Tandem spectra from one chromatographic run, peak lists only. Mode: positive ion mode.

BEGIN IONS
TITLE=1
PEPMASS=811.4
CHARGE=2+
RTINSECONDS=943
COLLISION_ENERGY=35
1221.6 91
1166.7 53
1165.5 84
1164.5 181
1065.5 86
793.3 92
788.2 163
737.6 191
736.6 999
722.6 122
680.5 326
679.8 262
666.6 75
665.8 74
END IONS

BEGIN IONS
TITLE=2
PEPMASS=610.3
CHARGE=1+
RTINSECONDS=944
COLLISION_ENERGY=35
578.4 98
577.3 263
450.4 49
449.3 223
448.3 951
436.1 150
398.3 263
397.3 999
395.3 54
368.2 109
366.3 51
365.3 107
236.2 85
195.2 194
END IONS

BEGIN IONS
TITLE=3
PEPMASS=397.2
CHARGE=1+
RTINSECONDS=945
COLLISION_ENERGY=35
385.1 14
383.6 22
380.1 21
379.1 999
361.1 105
353.3 17
335.3 10
307.0 66
235.0 12
205.2 11
163.2 12
END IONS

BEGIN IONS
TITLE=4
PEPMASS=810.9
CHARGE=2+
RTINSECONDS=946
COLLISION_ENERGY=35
1221.7 98
1165.6 108
1164.6 177
1065.5 69
994.5 62
793.6 70
788.1 135
737.6 150
736.6 999
723.1 82
722.4 88
680.5 319
679.8 371
666.1 151
END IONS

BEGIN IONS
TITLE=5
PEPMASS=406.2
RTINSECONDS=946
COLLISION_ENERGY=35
388.2 27
317.2 18
277.2 69
260.2 122
259.2 999
END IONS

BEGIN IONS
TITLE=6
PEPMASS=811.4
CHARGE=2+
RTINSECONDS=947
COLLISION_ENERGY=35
1222.6 61
1221.6 84
1165.6 120
1164.5 171
1065.5 83
794.1 54
788.1 145
738.1 81
737.4 110
736.6 999
722.7 141
681.1 141
680.1 502
666.2 144
END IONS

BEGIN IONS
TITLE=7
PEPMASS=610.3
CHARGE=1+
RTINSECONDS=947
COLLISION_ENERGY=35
578.3 95
577.3 250
450.3 51
449.3 195
448.3 915
436.3 117
398.3 191
397.2 999
395.3 34
368.2 83
366.4 51
365.3 135
236.2 64
195.1 134
END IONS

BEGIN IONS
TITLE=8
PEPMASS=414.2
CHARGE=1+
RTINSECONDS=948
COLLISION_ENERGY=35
406.3 12
405.2 28
398.1 22
396.9 999
394.9 12
388.5 10
379.0 234
348.5 10
346.0 52
307.0 17
288.7 12
280.3 25
159.0 11
END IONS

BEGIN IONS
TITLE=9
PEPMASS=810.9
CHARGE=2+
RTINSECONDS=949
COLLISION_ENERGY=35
1222.6 68
1221.7 63
1165.5 113
1164.6 194
1065.5 74
793.2 86
788.7 81
787.9 77
737.6 186
736.7 999
722.7 201
681.0 111
680.1 557
666.2 183
END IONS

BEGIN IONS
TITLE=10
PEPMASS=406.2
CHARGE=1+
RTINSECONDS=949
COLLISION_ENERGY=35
388.2 24
317.3 16
277.1 92
260.3 112
259.2 999
END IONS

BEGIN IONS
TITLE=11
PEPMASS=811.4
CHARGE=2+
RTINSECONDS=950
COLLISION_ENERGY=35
1222.7 60
1221.7 120
1165.6 127
1164.5 227
1065.5 92
793.3 100
788.1 173
737.6 212
736.6 999
727.8 54
722.7 163
681.1 105
680.1 618
666.1 198
END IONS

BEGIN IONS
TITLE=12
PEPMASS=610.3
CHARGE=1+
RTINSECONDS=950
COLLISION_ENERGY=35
578.4 70
577.4 232
450.3 37
449.2 238
448.2 979
436.2 137
398.3 237
397.2 999
395.3 40
368.2 104
366.3 45
365.2 120
236.3 72
195.1 162
END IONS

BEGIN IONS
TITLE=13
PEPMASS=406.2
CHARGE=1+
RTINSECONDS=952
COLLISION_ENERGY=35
388.3 16
317.2 22
277.1 86
260.2 120
259.2 999
END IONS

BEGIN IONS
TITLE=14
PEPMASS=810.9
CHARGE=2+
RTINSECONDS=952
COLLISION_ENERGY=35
1222.6 61
1221.6 104
1165.5 105
1164.6 186
1065.5 81
994.5 61
793.4 100
788.1 168
737.5 236
736.6 999
722.7 188
681.1 153
680.1 617
666.1 141
END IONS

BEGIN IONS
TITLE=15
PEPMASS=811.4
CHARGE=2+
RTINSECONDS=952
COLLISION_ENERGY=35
1222.6 63
1221.6 74
1165.6 113
1164.6 155
793.1 67
788.6 90
788.0 86
737.7 251
736.6 999
722.6 129
680.5 323
679.8 358
666.6 61
665.9 99
END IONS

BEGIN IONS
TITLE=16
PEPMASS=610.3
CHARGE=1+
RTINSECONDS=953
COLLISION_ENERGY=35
578.3 93
577.3 264
450.3 44
449.3 236
448.3 987
436.2 112
398.3 227
397.2 999
395.3 41
368.2 115
366.3 56
365.3 114
236.3 84
195.2 148
END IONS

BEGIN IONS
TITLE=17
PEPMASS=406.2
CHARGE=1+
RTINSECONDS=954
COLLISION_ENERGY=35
388.3 18
317.1 18
277.1 89
260.2 107
259.2 999
END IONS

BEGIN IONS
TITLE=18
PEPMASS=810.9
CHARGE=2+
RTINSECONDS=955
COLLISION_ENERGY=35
1221.7 148
1165.5 203
1164.5 354
1065.5 145
793.7 123
788.1 236
737.6 273
737.0 668
736.3 946
727.9 122
722.7 258
681.2 195
680.1 999
666.1 245
END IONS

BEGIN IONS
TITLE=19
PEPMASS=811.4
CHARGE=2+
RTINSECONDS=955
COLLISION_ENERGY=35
1221.6 80
1165.5 112
1164.6 202
1065.5 94
794.1 50
793.3 61
788.2 156
737.6 200
736.7 999
728.0 76
722.7 120
680.5 302
679.9 331
666.2 156
END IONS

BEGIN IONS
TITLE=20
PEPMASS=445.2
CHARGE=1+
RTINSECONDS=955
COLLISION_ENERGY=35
428.2 37
427.3 350
331.1 98
330.1 999
302.1 20
285.2 19
284.3 15
229.2 32
217.1 210
END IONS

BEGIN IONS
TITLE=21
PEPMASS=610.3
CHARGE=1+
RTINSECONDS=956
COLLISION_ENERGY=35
578.3 81
577.3 256
450.2 38
449.3 215
448.3 888
436.2 133
398.4 222
397.3 999
395.5 43
368.2 100
366.3 38
365.3 112
236.2 80
195.1 136
END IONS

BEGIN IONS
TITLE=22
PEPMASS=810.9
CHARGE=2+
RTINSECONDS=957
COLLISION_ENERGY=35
1221.6 205
1165.6 168
1164.6 359
1065.6 139
793.8 105
788.0 280
737.1 962
736.4 999
723.1 144
722.4 154
680.7 689
679.8 635
666.6 170
665.9 212
END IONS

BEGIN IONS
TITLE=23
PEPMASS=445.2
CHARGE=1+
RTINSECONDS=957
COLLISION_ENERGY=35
428.2 56
427.2 326
331.3 77
330.2 999
302.2 18
285.3 20
229.1 32
218.3 15
217.2 214
199.2 11
END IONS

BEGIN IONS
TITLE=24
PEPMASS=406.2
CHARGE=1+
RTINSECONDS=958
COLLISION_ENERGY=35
389.1 10
388.1 43
353.1 22
317.2 15
277.1 94
260.3 96
259.1 999
207.2 30
END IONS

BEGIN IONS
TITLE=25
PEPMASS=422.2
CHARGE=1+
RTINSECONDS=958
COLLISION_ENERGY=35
404.9 999
404.2 315
403.2 208
401.1 35
391.3 102
387.1 340
386.5 429
385.1 68
378.4 49
355.2 76
307.9 38
243.0 104
225.0 676
207.2 309
END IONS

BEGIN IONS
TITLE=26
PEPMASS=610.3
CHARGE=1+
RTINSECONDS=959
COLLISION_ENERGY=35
578.3 98
577.3 214
449.3 246
448.2 954
436.2 141
434.3 39
398.3 233
397.2 999
395.4 43
368.3 120
366.2 44
365.2 120
236.2 97
195.2 170
END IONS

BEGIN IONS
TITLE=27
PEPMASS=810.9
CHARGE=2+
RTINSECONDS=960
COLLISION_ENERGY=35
1221.6 77
1165.6 113
1164.6 170
1065.5 88
793.2 84
788.2 181
737.5 193
736.6 999
723.1 126
722.3 83
681.1 103
680.1 665
666.7 84
665.9 100
END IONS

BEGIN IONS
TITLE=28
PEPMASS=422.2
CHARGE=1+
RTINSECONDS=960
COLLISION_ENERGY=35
412.4 58
405.4 117
404.7 999
403.3 174
391.0 75
386.9 814
386.1 119
377.5 77
358.9 40
355.2 105
298.7 54
243.1 89
224.9 658
207.1 295
END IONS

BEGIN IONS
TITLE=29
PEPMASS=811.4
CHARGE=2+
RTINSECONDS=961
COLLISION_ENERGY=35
1221.5 82
1165.6 123
1164.5 179
1065.5 76
793.3 61
788.1 198
737.6 170
736.6 999
723.1 89
722.3 71
681.0 143
680.1 534
666.6 115
665.8 83
END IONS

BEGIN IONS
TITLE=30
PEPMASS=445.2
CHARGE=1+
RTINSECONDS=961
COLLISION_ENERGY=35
428.3 73
427.3 340
331.2 111
330.1 999
302.2 19
285.2 30
229.0 36
218.1 13
217.2 275
199.3 13
END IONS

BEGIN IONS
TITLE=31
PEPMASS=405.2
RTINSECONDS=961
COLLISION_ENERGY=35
388.2 44
386.3 49
353.2 244
335.0 60
317.2 32
266.1 33
259.2 999
249.3 175
248.7 100
231.2 76
225.1 43
207.2 192
188.9 101
165.1 86
END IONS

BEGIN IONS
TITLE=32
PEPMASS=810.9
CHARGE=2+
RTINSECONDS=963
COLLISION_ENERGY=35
1221.7 145
1165.6 224
1164.6 378
1065.5 132
793.2 118
789.1 101
788.2 257
737.1 999
736.4 880
723.1 129
722.5 179
681.1 210
680.1 895
666.1 266
END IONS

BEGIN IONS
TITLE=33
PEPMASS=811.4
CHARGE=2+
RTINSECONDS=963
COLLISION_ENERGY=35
1221.7 109
1166.6 53
1165.6 124
1164.6 196
1065.5 102
793.6 70
788.7 87
787.9 112
737.6 207
736.7 999
722.7 150
681.0 143
680.1 605
666.1 152
END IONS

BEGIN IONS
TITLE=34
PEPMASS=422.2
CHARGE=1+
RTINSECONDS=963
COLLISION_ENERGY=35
405.0 956
404.2 493
403.1 644
391.2 371
387.0 460
386.2 358
385.2 189
377.2 131
354.5 186
319.2 113
276.3 140
242.9 584
225.2 999
207.1 190
END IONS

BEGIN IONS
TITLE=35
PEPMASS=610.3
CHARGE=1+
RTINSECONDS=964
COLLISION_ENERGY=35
578.3 111
577.3 246
449.3 274
448.3 999
436.2 135
398.2 244
397.2 991
396.4 69
368.3 73
366.3 58
365.2 114
236.1 69
205.2 57
195.1 125
END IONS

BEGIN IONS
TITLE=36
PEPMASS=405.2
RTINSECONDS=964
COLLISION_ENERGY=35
388.4 96
387.1 134
386.1 97
353.1 675
335.1 125
277.1 110
259.2 999
249.2 533
248.1 94
231.3 129
230.7 102
207.2 447
189.1 223
165.1 138
END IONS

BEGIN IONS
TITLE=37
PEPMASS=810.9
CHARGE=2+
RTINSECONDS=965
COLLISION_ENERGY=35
1221.6 155
1165.6 142
1164.6 318
1065.6 165
793.5 117
789.1 150
788.1 248
737.0 999
736.4 990
723.1 192
722.4 173
680.6 589
679.9 671
666.1 271
END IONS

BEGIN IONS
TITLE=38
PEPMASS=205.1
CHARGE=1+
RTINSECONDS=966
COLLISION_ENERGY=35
189.1 100
188.1 999
END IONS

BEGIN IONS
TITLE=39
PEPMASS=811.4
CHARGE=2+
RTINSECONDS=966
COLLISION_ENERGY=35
1222.6 67
1221.6 78
1165.7 129
1164.6 192
1065.5 96
793.6 108
788.1 210
737.6 233
736.7 999
722.6 172
681.1 123
680.1 605
666.7 89
666.0 137
END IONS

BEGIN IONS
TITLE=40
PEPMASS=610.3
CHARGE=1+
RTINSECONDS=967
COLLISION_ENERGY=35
578.3 57
577.4 224
450.3 48
449.3 198
448.3 999
436.2 104
398.3 251
397.3 868
396.2 80
368.2 114
365.4 117
236.1 65
205.0 50
195.1 155
END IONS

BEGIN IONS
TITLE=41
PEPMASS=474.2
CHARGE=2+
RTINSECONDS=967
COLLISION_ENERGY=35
848.5 124
830.4 116
595.3 66
465.9 213
465.2 747
461.5 89
460.4 999
457.4 79
456.5 380
451.9 242
442.5 62
424.9 153
415.9 184
355.3 90
END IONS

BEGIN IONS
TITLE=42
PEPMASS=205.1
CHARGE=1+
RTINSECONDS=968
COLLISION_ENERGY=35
189.2 95
188.1 999
END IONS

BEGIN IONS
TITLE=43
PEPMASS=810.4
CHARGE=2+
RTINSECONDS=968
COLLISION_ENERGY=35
1221.6 147
1165.6 188
1164.6 309
1065.5 122
994.4 83
793.8 136
788.2 256
737.1 999
736.3 771
723.2 113
722.5 175
680.6 467
679.8 517
666.1 312
END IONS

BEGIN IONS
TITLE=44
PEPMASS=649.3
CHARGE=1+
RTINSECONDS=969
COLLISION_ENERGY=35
205.1 999
188.1 355
END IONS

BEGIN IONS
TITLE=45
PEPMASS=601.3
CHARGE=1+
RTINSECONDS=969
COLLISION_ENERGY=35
397.1 67
379.1 105
378.4 21
361.2 35
260.3 15
259.1 38
206.1 55
205.0 999
189.2 35
188.2 496
END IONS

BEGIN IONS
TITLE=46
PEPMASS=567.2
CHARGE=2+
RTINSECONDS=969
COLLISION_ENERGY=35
1000.4 95
931.4 94
930.4 120
929.4 336
779.4 81
553.4 202
549.5 94
500.9 999
491.9 91
486.9 142
465.4 417
457.3 132
456.3 958
355.2 105
END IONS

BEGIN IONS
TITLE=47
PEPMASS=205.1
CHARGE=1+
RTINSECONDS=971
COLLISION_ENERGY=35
189.1 110
188.1 999
END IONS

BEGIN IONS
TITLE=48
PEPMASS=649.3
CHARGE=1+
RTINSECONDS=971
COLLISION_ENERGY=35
205.2 999
188.1 446
END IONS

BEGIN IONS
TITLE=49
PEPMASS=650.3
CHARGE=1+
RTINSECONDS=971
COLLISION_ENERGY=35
206.1 79
205.1 999
189.2 30
188.1 402
END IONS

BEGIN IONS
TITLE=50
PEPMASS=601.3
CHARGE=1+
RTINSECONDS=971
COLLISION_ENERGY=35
590.7 13
583.3 10
398.0 13
397.1 131
379.1 95
361.2 45
259.2 15
206.2 85
205.1 999
189.2 24
188.2 574
END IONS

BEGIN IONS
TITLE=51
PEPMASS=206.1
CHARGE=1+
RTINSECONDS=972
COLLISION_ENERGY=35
190.1 11
189.1 121
188.1 999
END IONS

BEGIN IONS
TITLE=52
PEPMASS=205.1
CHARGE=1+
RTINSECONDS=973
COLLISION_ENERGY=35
189.1 93
188.1 999
END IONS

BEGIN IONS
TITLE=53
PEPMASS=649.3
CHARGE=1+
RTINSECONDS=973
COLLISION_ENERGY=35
205.1 999
188.2 412
END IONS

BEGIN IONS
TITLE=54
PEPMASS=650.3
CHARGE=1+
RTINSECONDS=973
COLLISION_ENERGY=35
206.1 77
205.1 999
189.2 23
188.1 348
END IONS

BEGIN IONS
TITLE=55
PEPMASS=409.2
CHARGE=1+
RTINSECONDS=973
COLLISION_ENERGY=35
390.3 12
205.1 999
188.1 343
146.1 33
END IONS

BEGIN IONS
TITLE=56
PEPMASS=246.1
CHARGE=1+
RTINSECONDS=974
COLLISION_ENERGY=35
235.4 236
229.2 999
228.0 506
227.2 620
219.3 223
217.2 489
216.1 172
204.1 606
201.3 346
200.3 234
189.2 207
171.0 175
156.2 185
113.1 175
END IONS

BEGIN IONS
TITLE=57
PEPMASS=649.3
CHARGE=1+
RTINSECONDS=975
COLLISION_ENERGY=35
205.2 999
188.1 437
END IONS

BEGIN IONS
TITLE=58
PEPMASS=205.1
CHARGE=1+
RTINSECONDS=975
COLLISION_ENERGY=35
189.1 98
188.0 999
END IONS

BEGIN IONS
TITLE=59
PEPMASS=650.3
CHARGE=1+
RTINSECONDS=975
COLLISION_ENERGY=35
206.1 59
205.1 999
189.2 29
188.1 373
END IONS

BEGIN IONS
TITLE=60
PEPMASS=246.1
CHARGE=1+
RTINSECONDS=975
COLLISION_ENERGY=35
229.1 999
228.3 514
227.3 280
217.4 187
211.3 132
204.9 326
204.0 153
201.3 230
199.2 142
188.9 278
187.2 200
165.2 140
155.2 130
145.1 145
END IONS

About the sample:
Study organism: Glycine max
Acquired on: LTQ-FT (Thermo Fisher Scientific)
Sample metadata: organism: Glycine max; tissue: green seed; cultivar: Kamogawashichiri
Data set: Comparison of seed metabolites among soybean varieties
